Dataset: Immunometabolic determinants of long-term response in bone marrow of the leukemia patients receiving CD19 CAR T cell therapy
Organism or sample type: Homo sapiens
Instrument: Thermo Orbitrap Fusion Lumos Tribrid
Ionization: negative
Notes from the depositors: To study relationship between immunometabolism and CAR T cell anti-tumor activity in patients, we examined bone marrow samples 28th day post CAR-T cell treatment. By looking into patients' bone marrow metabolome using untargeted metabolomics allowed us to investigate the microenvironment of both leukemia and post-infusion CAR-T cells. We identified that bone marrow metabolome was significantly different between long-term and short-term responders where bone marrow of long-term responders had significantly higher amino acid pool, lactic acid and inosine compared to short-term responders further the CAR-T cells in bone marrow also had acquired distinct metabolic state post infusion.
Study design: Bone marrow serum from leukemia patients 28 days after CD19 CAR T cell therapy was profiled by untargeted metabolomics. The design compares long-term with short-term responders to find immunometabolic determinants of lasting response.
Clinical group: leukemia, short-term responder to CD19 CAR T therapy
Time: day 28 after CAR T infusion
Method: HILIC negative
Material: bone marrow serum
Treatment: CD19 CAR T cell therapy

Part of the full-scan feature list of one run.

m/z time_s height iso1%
245.9838 2 7.9e5 8
305.0821 2 3.3e5 28
232.9755 2 2.8e5 -
213.0557 2 2.7e5 -
72.9931 2 2.6e5 -
121.0444 2 2.4e5 -
137.0244 2 1.8e5 -
117.0193 2 1.1e5 -
215.0513 2 7.4e4 -
164.0353 2 7.2e4 -
289.0868 2 7.1e4 -
123.9021 2 6.5e4 -
290.9687 3 6.6e5 -
263.9399 3 5.9e5 12
379.2521 3 4.3e5 16
101.0608 3 4.0e5 -
341.9661 3 3.8e5 -
241.2174 3 3.4e5 16
351.2210 3 3.2e5 18
157.1234 3 2.7e5 -
201.9061 3 2.4e5 -
161.9136 3 2.3e5 -
87.0451 3 2.0e5 -
113.9942 3 1.9e5 -
199.1704 3 1.8e5 -
356.1716 3 1.5e5 -
417.3226 3 1.4e5 -
115.0764 3 1.2e5 -
88.0040 3 1.2e5 -
368.2421 3 1.1e5 -
287.9755 3 1.1e5 -
143.1077 3 1.0e5 -
271.9630 3 1.0e5 -
171.1390 3 9.5e4 -
432.9538 3 8.2e4 -
244.9759 3 7.6e4 -
129.0921 3 7.4e4 -
243.9167 3 7.2e4 -
299.9578 3 7.1e4 -
375.2573 3 6.5e4 -
403.2886 3 6.3e4 -
309.2052 3 5.9e4 -
365.2674 3 7.7e5 21
337.2362 3 6.9e5 17
269.2486 3 6.9e5 23
311.2956 3 2.8e5 23
119.9469 3 2.6e5 -
151.0401 3 2.5e5 -
143.9914 3 2.5e5 -
285.8879 3 1.4e5 -
197.9632 3 9.6e4 -
146.0247 3 9.5e4 -
424.1781 3 9.5e4 -
213.1860 3 9.2e4 -
314.9280 3 8.9e4 -
372.9720 3 8.2e4 -
287.0033 3 8.0e4 -
215.0924 3 7.9e4 -
121.9440 3 7.6e4 -
459.3274 3 5.9e4 -
256.9611 4 2.3e5 -
221.0307 4 1.2e5 -
211.1339 4 6.5e4 -
95.0251 5 2.3e5 -
292.8915 5 8.7e4 -
232.9247 6 3.0e5 -
141.0212 6 6.0e4 -
172.9579 6 3.4e5 -
144.0455 6 2.2e5 -
265.9468 7 1.3e5 -
120.0203 7 7.1e4 -
99.0451 7 7.0e4 -
135.9710 7 6.2e4 -
143.0713 7 1.4e5 -
254.9611 7 1.0e5 -
120.0165 8 8.1e4 -
178.2954 8 7.7e4 -
164.0798 8 6.5e4 -
196.9943 9 2.5e5 -
187.0976 9 9.7e4 -
313.2386 9 8.3e4 -
159.0663 9 7.9e4 -
217.0030 9 6.1e4 -
407.1692 9 6.4e4 -
116.9724 10 1.4e5 -
263.9497 10 3.7e5 -
154.9474 11 1.2e5 -
185.9625 12 6.7e4 -
223.1340 13 7.2e4 -
101.0244 13 1.9e5 -
122.0328 13 8.6e4 -
182.0320 14 1.5e5 -
92.9280 14 1.2e5 -
136.9912 14 1.1e5 -
166.9837 14 6.0e4 -
117.0557 15 1.1e5 -
329.1526 15 1.0e5 -
157.0367 15 7.2e4 -
179.0381 15 4.8e5 -
270.2157 15 6.0e4 -
94.9950 16 7.0e4 -
118.9327 16 6.1e4 -
131.0350 17 9.7e4 -
129.0193 17 8.6e4 -
209.1546 17 5.9e4 -
351.1346 18 1.0e5 -
94.9251 18 8.0e4 -
113.9942 18 2.1e5 -
171.0275 18 6.8e4 -
119.9760 19 1.1e5 -
226.1449 19 5.9e4 -
103.0401 21 3.1e5 -
206.1550 21 1.1e5 -
116.0717 21 1.0e5 -
323.1688 21 6.7e4 -
113.0243 21 6.2e4 -
141.0214 21 6.0e4 -
185.0819 22 7.6e4 -
328.1684 22 8.5e4 -
379.1564 22 7.1e4 -
369.1274 23 9.7e4 -
311.1853 23 8.0e4 -
251.0959 23 7.9e4 -
383.1431 23 7.4e4 -
155.0714 23 7.2e4 -
241.1446 23 7.0e4 -
223.0200 23 6.7e4 -
211.0976 23 6.6e4 -
369.9974 23 6.3e4 -
199.0976 24 7.8e4 -
102.0097 25 3.6e5 -
93.0094 25 2.1e5 -
131.0713 25 7.0e4 -
194.9058 26 1.7e5 -
156.9909 26 1.0e5 -
220.1469 27 3.3e5 -
154.0986 27 1.3e5 -
285.2072 27 7.1e4 -
173.0042 27 6.2e4 -
234.1581 27 6.0e4 -
161.0455 28 1.2e5 -
229.1445 28 1.0e5 -
156.0013 28 6.4e4 -
250.1085 28 6.2e4 -
228.9808 28 9.3e4 -
117.0013 28 5.9e4 -
235.1214 29 2.9e5 -
213.1496 29 1.5e5 -
292.1919 29 1.1e5 32
299.0748 29 8.0e4 -
130.0873 30 6.6e4 -
113.9889 31 2.9e5 -
113.9942 31 1.9e5 -
269.0820 31 1.0e5 -
171.0663 31 7.6e4 -
298.2469 31 7.3e4 -
257.1758 32 6.6e4 -
158.9118 34 1.4e5 -
290.1761 34 1.2e5 -
104.0100 34 1.0e5 -
159.1027 34 7.8e4 -
151.0708 34 6.8e4 -
115.0400 35 2.3e5 -
241.1810 35 7.2e4 -
201.1133 35 6.9e4 -
145.0506 35 6.6e4 -
241.1081 35 6.4e4 -
283.0799 36 5.3e5 -
375.1791 36 2.3e5 -
378.1537 36 1.1e5 -
407.1879 36 9.4e4 -
215.1288 36 6.9e4 -
178.9937 37 1.4e5 -
142.0203 37 1.3e5 -
393.1721 37 1.1e5 -
283.2783 37 6.9e4 -
257.1395 37 6.1e4 -
112.0153 38 4.7e5 -
288.0024 38 1.9e5 -
212.9108 38 6.7e4 -
157.0870 41 1.7e5 -
103.0037 42 2.0e5 -
173.1183 42 7.8e4 -
288.0185 42 7.0e4 -
242.1762 42 9.9e5 -
498.9307 42 3.7e5 -
288.0088 42 1.9e5 -
199.1340 42 1.1e5 -
295.1819 42 9.1e4 -
132.9234 42 6.5e4 -
398.9367 43 2.4e5 -
74.7370 43 6.5e4 -
289.9924 44 3.6e5 -
116.9323 44 1.8e5 -
138.0196 44 1.5e5 -
246.9505 44 1.3e5 -
463.0629 44 8.8e4 -
169.0870 44 8.7e4 -
183.1027 44 7.0e4 -
111.0312 44 6.2e4 -
